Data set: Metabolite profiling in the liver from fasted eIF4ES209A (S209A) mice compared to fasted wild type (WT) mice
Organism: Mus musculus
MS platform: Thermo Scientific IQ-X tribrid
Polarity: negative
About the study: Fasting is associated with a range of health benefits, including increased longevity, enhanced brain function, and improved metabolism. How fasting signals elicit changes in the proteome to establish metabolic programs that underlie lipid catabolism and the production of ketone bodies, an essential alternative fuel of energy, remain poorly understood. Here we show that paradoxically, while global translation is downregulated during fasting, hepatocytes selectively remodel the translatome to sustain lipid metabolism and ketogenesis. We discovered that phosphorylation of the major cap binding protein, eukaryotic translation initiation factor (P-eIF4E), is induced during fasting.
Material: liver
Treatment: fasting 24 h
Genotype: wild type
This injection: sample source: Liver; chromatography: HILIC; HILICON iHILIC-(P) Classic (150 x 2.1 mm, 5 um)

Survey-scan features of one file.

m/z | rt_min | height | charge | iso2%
147.037 | 8.42 | 2.3e4 | - | -
141.019 | 8.42 | 1.8e4 | - | -
493.027 | 8.42 | 1.8e4 | - | -
341.005 | 8.42 | 1.5e4 | - | -
103.040 | 8.44 | 1.2e5 | - | -
85.030 | 8.44 | 1.2e5 | 1 | -
177.041 | 8.44 | 6.8e4 | - | -
190.018 | 8.44 | 6.5e4 | - | -
930.110 | 8.44 | 5.5e4 | 1 | -
337.056 | 8.44 | 5.2e4 | - | -
239.034 | 8.44 | 3.7e4 | - | -
332.039 | 8.44 | 3.6e4 | - | -
168.991 | 8.44 | 2.8e4 | - | -
300.049 | 8.47 | 1.9e5 | 1 | -
116.035 | 8.47 | 1.9e5 | - | -
240.019 | 8.47 | 1.0e5 | 1 | -
314.019 | 8.47 | 1.7e4 | - | -
426.162 | 8.47 | 1.7e4 | - | -
227.033 | 8.47 | 1.6e4 | - | -
225.008 | 8.47 | 1.6e4 | - | -
210.008 | 8.49 | 2.1e5 | 1 | -
124.007 | 8.49 | 2.0e5 | - | -
166.018 | 8.49 | 1.6e5 | 1 | -
111.020 | 8.49 | 9.4e4 | 1 | -
628.056 | 8.49 | 6.8e4 | 1 | -
260.089 | 8.49 | 5.2e4 | - | -
151.518 | 8.49 | 3.3e4 | - | -
198.054 | 8.49 | 3.2e4 | - | -
322.115 | 8.49 | 2.7e4 | - | -
280.104 | 8.49 | 2.6e4 | - | -
91.040 | 8.49 | 2.5e4 | - | -
151.522 | 8.49 | 2.4e4 | - | -
248.973 | 8.49 | 2.4e4 | - | -
282.039 | 8.49 | 2.2e4 | - | -
219.176 | 8.49 | 2.1e4 | - | -
98.967 | 8.49 | 2.1e4 | - | -
494.047 | 8.49 | 1.8e4 | - | -
92.022 | 8.49 | 1.6e4 | - | -
90.971 | 8.49 | 1.5e4 | - | -
136.991 | 8.52 | 1.5e5 | - | -
